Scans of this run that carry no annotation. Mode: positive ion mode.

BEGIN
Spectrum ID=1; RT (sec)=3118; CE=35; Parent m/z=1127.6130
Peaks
405.3150 : 179, 841.4492 : 166,
898.3818 : 375, 1085.5813 : 999
END

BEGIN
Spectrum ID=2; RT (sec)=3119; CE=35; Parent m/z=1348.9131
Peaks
460.8303 : 999, 915.7052 : 238,
1062.2668 : 397
END

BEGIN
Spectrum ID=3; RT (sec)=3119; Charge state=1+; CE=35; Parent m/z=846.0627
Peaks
464.3826 : 872, 739.8735 : 464,
744.8345 : 617, 783.0959 : 999,
828.7051 : 677
END

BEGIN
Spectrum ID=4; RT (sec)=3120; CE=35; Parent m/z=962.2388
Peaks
678.8375 : 939, 748.0309 : 372,
859.9408 : 602, 916.3748 : 999,
923.9922 : 420
END

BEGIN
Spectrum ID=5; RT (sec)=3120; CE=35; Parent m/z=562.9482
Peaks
242.1842 : 328, 271.8262 : 203,
313.8519 : 142, 372.3974 : 322,
389.0113 : 259, 416.9258 : 277,
441.1989 : 100, 456.3389 : 156,
457.2427 : 154, 461.3000 : 258,
492.4263 : 187, 499.0473 : 353,
500.6000 : 340, 508.8712 : 301,
516.1212 : 142, 516.8737 : 215,
519.2646 : 241, 523.6168 : 178,
535.5494 : 185, 542.9627 : 120,
544.3373 : 999, 545.1826 : 888
END

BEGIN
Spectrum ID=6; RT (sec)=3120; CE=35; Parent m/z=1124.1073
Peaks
871.5245 : 631, 991.4792 : 999,
1055.2632 : 739, 1081.2045 : 78,
1105.3839 : 388
END

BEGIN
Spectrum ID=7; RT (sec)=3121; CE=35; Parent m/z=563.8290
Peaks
223.2637 : 201, 249.0239 : 71,
263.1488 : 194, 275.2377 : 205,
379.2280 : 221, 432.0051 : 310,
478.4003 : 539, 501.4955 : 280,
504.8397 : 200, 506.1776 : 171,
508.1036 : 509, 510.3599 : 138,
516.7630 : 155, 518.3214 : 321,
545.3143 : 319, 546.0359 : 999,
547.8270 : 311
END

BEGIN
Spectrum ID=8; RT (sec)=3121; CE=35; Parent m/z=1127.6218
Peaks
708.8418 : 999, 1097.4186 : 482
END

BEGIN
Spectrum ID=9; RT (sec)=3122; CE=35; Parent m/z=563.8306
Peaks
379.1761 : 273, 401.8776 : 153,
500.9947 : 96, 508.2574 : 614,
517.0943 : 350, 518.0125 : 129,
520.8286 : 702, 522.2001 : 218,
526.0062 : 999, 527.6632 : 726,
537.1317 : 266, 544.7517 : 511,
546.3514 : 251, 547.5541 : 590
END

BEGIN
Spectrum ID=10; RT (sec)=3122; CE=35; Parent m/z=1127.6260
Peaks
316.0620 : 159, 487.9592 : 252,
737.1774 : 191, 818.9666 : 315,
915.9417 : 156, 930.8958 : 108,
939.1329 : 231, 1054.0818 : 122,
1072.9058 : 999
END

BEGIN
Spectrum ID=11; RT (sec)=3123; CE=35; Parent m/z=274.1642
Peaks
238.9648 : 93, 256.9496 : 999
END

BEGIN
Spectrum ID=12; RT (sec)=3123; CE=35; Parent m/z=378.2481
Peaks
117.9197 : 49, 119.1499 : 82,
137.1283 : 54, 140.0002 : 93,
161.1509 : 185, 204.9996 : 74,
216.8444 : 202, 241.1430 : 151,
249.0132 : 100, 254.8190 : 104,
287.9377 : 78, 288.9526 : 168,
301.1385 : 57, 302.2445 : 58,
306.0981 : 56, 314.9282 : 82,
329.1761 : 61, 337.1764 : 167,
343.0253 : 281, 354.2159 : 58,
359.9793 : 543, 360.9839 : 999
END

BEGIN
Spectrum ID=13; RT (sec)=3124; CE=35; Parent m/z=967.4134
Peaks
315.2779 : 999, 723.7772 : 179,
895.8358 : 308, 898.9360 : 569,
920.9850 : 480, 928.9521 : 359,
930.9274 : 518, 936.3486 : 114,
938.4548 : 858, 949.5650 : 432,
958.3289 : 484
END

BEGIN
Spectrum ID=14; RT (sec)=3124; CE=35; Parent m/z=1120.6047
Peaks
406.9648 : 973, 883.4648 : 191,
890.5187 : 340, 931.8196 : 426,
990.2915 : 729, 1076.7622 : 566,
1101.9302 : 999
END

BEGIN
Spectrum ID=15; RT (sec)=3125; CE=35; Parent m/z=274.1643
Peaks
239.0703 : 196, 257.1205 : 999
END

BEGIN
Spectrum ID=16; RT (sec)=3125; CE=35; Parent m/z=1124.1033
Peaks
892.0194 : 999, 948.2367 : 818,
1051.9214 : 626, 1056.5247 : 444
END

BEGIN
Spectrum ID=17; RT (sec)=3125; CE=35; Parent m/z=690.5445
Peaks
460.0754 : 74, 525.7017 : 108,
645.0914 : 121, 653.8972 : 233,
670.4365 : 535, 672.0129 : 915,
673.1249 : 999, 681.8035 : 265
END

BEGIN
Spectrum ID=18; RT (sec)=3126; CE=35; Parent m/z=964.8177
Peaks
345.9252 : 302, 504.6514 : 500,
563.1478 : 205, 590.5353 : 355,
645.3622 : 328, 771.5244 : 212,
778.0894 : 311, 787.7037 : 114,
839.7721 : 231, 887.5617 : 999,
893.5934 : 159, 896.1650 : 490,
919.5593 : 143, 920.7966 : 221,
946.0461 : 988
END

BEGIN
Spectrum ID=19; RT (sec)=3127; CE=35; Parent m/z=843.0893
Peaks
699.7683 : 381, 729.7541 : 174,
733.9017 : 325, 755.2588 : 172,
783.0820 : 70, 785.1245 : 178,
825.0894 : 999
END

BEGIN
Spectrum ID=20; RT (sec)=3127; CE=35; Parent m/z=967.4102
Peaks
811.3513 : 408, 923.7624 : 190,
941.7986 : 84, 945.6138 : 312,
949.9741 : 999
END

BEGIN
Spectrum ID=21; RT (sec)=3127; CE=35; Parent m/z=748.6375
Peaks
479.8277 : 205, 546.0153 : 628,
665.7794 : 763, 693.5710 : 614,
701.8205 : 178, 724.5216 : 659,
728.5261 : 391, 729.4681 : 251,
739.4381 : 735, 748.6308 : 999
END

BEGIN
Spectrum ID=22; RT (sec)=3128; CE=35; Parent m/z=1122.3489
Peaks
756.1248 : 41, 766.4590 : 127,
778.1400 : 228, 878.0079 : 266,
879.3384 : 44, 890.1450 : 209,
890.9351 : 75, 970.2493 : 66,
990.1519 : 999, 991.2567 : 403
END

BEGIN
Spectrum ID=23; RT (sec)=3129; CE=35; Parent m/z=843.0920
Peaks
466.2361 : 500, 770.8566 : 675,
782.3273 : 999, 815.7621 : 437
END

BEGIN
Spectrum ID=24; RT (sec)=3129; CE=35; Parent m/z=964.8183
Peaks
267.5915 : 688, 684.0801 : 852,
865.1630 : 999, 874.8240 : 155
END

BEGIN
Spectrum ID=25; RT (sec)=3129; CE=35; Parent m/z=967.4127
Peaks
762.2545 : 174, 836.6339 : 82,
849.8195 : 242, 895.3517 : 150,
910.9529 : 250, 913.9188 : 999,
921.1830 : 885, 949.9414 : 576,
957.2065 : 802
END

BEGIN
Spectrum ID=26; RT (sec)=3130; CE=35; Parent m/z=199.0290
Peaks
78.9207 : 82, 82.9226 : 145,
84.0137 : 66, 93.0596 : 101,
94.9647 : 187, 96.8919 : 566,
99.9790 : 117, 107.0206 : 287,
108.9951 : 66, 111.0355 : 188,
113.9699 : 150, 122.9644 : 100,
125.1103 : 119, 135.0781 : 99,
138.1238 : 75, 138.9755 : 164,
156.1897 : 62, 157.9356 : 727,
163.1264 : 123, 170.9784 : 147,
180.9027 : 999, 187.0220 : 68
END

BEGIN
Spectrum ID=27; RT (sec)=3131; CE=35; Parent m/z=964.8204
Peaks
402.9541 : 212, 869.8040 : 76,
947.1238 : 999, 949.5977 : 380,
955.4993 : 806
END

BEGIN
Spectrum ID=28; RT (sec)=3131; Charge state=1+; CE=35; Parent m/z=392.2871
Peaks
148.9066 : 941, 149.8516 : 351,
151.0802 : 76, 166.9485 : 171,
168.0246 : 68, 193.0812 : 153,
207.0823 : 104, 237.1920 : 125,
244.0680 : 77, 276.2454 : 49,
279.0959 : 408, 279.9287 : 999,
282.2372 : 66, 311.1403 : 53,
329.1415 : 215, 343.1938 : 53,
346.3016 : 54, 350.8379 : 94,
356.7539 : 460, 363.8789 : 56,
374.1609 : 287, 375.1296 : 286
END

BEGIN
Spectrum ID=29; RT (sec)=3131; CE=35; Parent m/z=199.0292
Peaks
71.9728 : 63, 80.9861 : 80,
82.9680 : 300, 95.0798 : 56,
96.8542 : 566, 97.9501 : 92,
110.9629 : 117, 114.0269 : 108,
115.0406 : 129, 121.0070 : 269,
125.0483 : 129, 126.0648 : 56,
128.0243 : 136, 129.0213 : 73,
131.0138 : 72, 136.0180 : 53,
152.9578 : 82, 155.0099 : 87,
158.0740 : 793, 163.1761 : 394,
169.0363 : 53, 181.0585 : 999
END

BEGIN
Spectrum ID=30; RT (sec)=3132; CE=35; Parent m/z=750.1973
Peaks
253.2971 : 182, 582.3675 : 366,
595.3211 : 999, 653.8325 : 613,
656.2260 : 521, 665.0452 : 693,
696.3199 : 115, 703.9954 : 853,
706.1975 : 627, 708.4631 : 210,
716.0596 : 298, 729.1017 : 302,
730.3146 : 789
END

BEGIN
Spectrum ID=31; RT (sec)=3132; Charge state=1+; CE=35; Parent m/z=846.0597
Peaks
393.0721 : 85, 452.4295 : 429,
595.0898 : 46, 722.8028 : 662,
742.1065 : 85, 749.0413 : 139,
759.7262 : 533, 800.8914 : 259,
814.6453 : 373, 817.9658 : 229,
827.9713 : 139, 828.7746 : 190,
837.5304 : 999
END

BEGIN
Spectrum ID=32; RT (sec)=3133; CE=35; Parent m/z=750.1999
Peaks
478.2252 : 227, 487.2335 : 640,
713.7689 : 644, 739.4533 : 458,
740.9418 : 999
END

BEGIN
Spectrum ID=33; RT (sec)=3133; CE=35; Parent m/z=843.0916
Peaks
710.2348 : 999
END

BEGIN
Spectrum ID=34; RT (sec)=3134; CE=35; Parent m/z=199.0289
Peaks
70.9395 : 108, 72.0456 : 104,
79.0364 : 65, 82.1081 : 78,
82.9028 : 146, 92.9863 : 123,
97.9593 : 87, 106.9729 : 266,
110.8698 : 177, 114.0641 : 86,
120.9385 : 91, 121.9541 : 67,
122.9358 : 53, 125.0738 : 67,
128.0419 : 57, 135.0398 : 225,
138.8264 : 425, 152.9592 : 99,
157.8799 : 744, 163.0310 : 321,
171.1864 : 81, 180.9943 : 999
END

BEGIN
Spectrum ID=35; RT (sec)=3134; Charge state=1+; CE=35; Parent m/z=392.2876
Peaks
149.0199 : 379, 149.9609 : 423,
155.1566 : 44, 156.9012 : 62,
168.0829 : 202, 175.1352 : 57,
259.0910 : 47, 260.7241 : 188,
261.7402 : 48, 271.0556 : 126,
273.2301 : 52, 279.0627 : 535,
279.9613 : 999, 320.0993 : 45,
329.3545 : 40, 342.9686 : 168,
357.1949 : 356, 361.8919 : 140,
374.1986 : 295, 375.1457 : 413
END

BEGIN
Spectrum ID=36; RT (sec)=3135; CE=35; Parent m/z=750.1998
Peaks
341.2954 : 693, 426.2361 : 336,
467.7199 : 383, 675.7372 : 139,
691.5112 : 259, 706.2644 : 999
END

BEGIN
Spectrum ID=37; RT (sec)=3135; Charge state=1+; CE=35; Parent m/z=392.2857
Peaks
113.0765 : 77, 148.9720 : 999,
150.0348 : 208, 151.0034 : 75,
153.0225 : 83, 166.9590 : 353,
167.9852 : 309, 211.0044 : 85,
215.0099 : 109, 260.9251 : 317,
279.3076 : 406, 280.1260 : 395,
291.9833 : 135, 305.1383 : 182,
311.0778 : 120, 338.8700 : 76,
343.0438 : 106, 351.2579 : 98,
356.9644 : 473, 362.1154 : 92,
375.1667 : 148, 382.9975 : 170
END

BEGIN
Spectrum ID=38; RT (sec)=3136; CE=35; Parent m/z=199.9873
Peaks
80.9289 : 42, 97.9572 : 42,
110.9499 : 56, 112.1060 : 40,
158.9033 : 999, 164.1089 : 53
END

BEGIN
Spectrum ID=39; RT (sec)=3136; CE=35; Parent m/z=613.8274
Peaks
372.8727 : 351, 498.9680 : 579,
539.9284 : 194, 542.8212 : 604,
554.6342 : 441, 557.1429 : 136,
559.0591 : 405, 560.9835 : 845,
570.1448 : 60, 577.2691 : 115,
578.2271 : 220, 586.0561 : 165,
589.9086 : 308, 591.0272 : 571,
595.1638 : 999, 596.0556 : 236,
599.3572 : 145
END

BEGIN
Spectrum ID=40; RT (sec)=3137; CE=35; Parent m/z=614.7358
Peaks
301.3712 : 265, 561.0413 : 422,
591.2719 : 592, 597.2098 : 425,
600.3135 : 148, 601.9543 : 999
END

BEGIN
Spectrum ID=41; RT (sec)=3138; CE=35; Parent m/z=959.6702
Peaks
836.4969 : 999
END

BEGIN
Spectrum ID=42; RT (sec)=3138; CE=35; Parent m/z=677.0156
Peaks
337.3405 : 398, 388.3297 : 71,
484.3362 : 452, 501.2739 : 198,
525.2908 : 978, 545.3162 : 151,
566.8455 : 471, 595.4026 : 999,
617.3432 : 426, 640.2615 : 382,
641.7975 : 482, 656.6506 : 497,
659.2098 : 653
END

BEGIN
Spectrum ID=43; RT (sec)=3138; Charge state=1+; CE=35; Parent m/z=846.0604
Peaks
229.1946 : 999, 280.4245 : 769
END

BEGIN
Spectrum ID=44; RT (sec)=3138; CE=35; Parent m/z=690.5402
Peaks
472.3015 : 373, 513.0413 : 97,
523.6999 : 78, 556.0569 : 89,
565.4963 : 186, 584.2953 : 999,
596.6996 : 176, 627.7670 : 107,
630.3118 : 348, 631.8011 : 582,
647.4197 : 747, 673.2312 : 241,
681.7244 : 196
END

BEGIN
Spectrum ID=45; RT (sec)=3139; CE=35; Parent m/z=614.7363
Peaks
213.1141 : 403, 388.8862 : 193,
404.2224 : 483, 562.9791 : 196,
567.2858 : 403, 568.9246 : 661,
577.1422 : 193, 586.4595 : 499,
611.6561 : 999
END

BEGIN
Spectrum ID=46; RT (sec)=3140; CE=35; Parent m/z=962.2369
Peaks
814.6193 : 507, 939.5289 : 501,
945.6503 : 999
END

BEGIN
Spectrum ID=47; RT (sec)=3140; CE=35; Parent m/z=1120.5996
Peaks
989.8860 : 923, 1033.0712 : 999,
1075.5680 : 480, 1103.2012 : 554
END

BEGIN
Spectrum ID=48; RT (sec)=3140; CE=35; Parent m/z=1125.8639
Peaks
607.6887 : 455, 635.2909 : 999,
742.3407 : 559, 1007.1449 : 115,
1094.8895 : 273
END

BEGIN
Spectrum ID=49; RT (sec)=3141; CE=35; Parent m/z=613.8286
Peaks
399.3374 : 275, 532.3858 : 215,
577.8672 : 56, 586.2663 : 375,
595.7807 : 999, 597.3128 : 634,
605.5262 : 107
END

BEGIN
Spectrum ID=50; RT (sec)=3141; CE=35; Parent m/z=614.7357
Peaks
196.9276 : 80, 505.0038 : 220,
515.7097 : 113, 568.2850 : 253,
592.8447 : 999, 595.4641 : 308,
596.1744 : 283
END

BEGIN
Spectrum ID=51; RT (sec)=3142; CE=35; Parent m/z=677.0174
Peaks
183.9372 : 288, 230.7737 : 355,
373.9622 : 999, 511.1188 : 577,
659.4927 : 944, 660.1904 : 869
END

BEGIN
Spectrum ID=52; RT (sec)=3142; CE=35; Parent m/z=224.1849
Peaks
182.9508 : 999, 200.8718 : 77,
207.0661 : 694
END

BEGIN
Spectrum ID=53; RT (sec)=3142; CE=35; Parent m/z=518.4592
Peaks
180.9334 : 395, 283.1331 : 204,
334.7546 : 133, 350.2807 : 263,
376.3841 : 168, 420.3979 : 106,
459.6588 : 73, 462.8788 : 999,
464.3613 : 74, 474.2122 : 147,
475.9410 : 463, 482.1071 : 243,
484.0370 : 468, 489.8599 : 331,
492.9065 : 175, 499.9279 : 176,
501.0153 : 830
END

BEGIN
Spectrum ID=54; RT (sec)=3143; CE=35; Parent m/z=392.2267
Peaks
148.9424 : 862, 150.0307 : 541,
162.9836 : 389, 168.1092 : 999,
176.1744 : 142, 187.0652 : 167,
197.2375 : 140, 198.9848 : 233,
203.1783 : 150, 260.9883 : 930,
276.8684 : 140, 279.2600 : 378,
280.0981 : 331, 287.1390 : 287,
311.2215 : 115, 317.3367 : 209,
336.4038 : 193, 343.3066 : 230,
356.9737 : 695, 374.2837 : 462,
375.4076 : 340, 377.0331 : 173
END

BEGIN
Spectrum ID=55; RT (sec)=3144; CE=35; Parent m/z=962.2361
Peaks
922.8424 : 189, 923.6443 : 999
END

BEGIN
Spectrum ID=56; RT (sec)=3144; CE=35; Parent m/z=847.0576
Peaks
733.2236 : 367, 741.1314 : 173,
806.1583 : 999, 829.3220 : 271
END

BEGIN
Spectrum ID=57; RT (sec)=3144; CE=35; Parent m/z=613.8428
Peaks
371.8777 : 393, 382.7401 : 185,
392.1699 : 256, 416.1942 : 59,
444.3753 : 196, 450.7418 : 209,
482.2708 : 53, 554.4278 : 205,
560.7204 : 236, 567.2737 : 72,
574.9019 : 999, 583.3093 : 885,
586.9416 : 243, 590.2145 : 256,
591.4028 : 970, 595.2353 : 634,
607.3762 : 282
END

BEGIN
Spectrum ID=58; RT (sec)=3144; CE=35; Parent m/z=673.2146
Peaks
608.7195 : 310, 654.6450 : 999
END

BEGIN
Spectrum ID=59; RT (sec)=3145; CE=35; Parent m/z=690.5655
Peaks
426.9664 : 280, 496.0600 : 283,
505.2974 : 266, 600.6956 : 89,
608.8831 : 512, 616.2084 : 75,
634.7458 : 137, 646.5223 : 303,
652.6518 : 959, 658.1039 : 999,
667.1663 : 369, 670.3727 : 280,
672.7062 : 280, 673.5445 : 968,
685.1107 : 130
END

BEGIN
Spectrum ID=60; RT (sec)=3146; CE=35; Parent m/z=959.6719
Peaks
859.2182 : 641, 914.7673 : 999
END

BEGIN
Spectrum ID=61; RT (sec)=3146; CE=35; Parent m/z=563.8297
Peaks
167.1258 : 110, 302.2930 : 75,
365.0204 : 80, 371.2092 : 381,
401.3964 : 155, 416.5074 : 340,
467.0572 : 91, 473.3530 : 135,
516.2926 : 71, 517.0645 : 592,
518.1420 : 134, 527.9013 : 776,
532.2753 : 154, 535.0817 : 98,
543.1522 : 209, 545.8129 : 999,
554.7880 : 614
END

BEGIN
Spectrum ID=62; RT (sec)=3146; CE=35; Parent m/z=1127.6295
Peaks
741.6735 : 347, 879.2755 : 380,
1016.0437 : 999, 1046.4985 : 583,
1080.9224 : 181, 1110.4492 : 671
END

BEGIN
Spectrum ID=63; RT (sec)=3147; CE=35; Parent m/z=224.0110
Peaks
178.0051 : 61, 182.8984 : 999,
205.8607 : 61, 207.1380 : 514,
208.1582 : 43
END

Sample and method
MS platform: LTQ-FT (Thermo Fisher Scientific)
Sample: blank or medium control
Dataset: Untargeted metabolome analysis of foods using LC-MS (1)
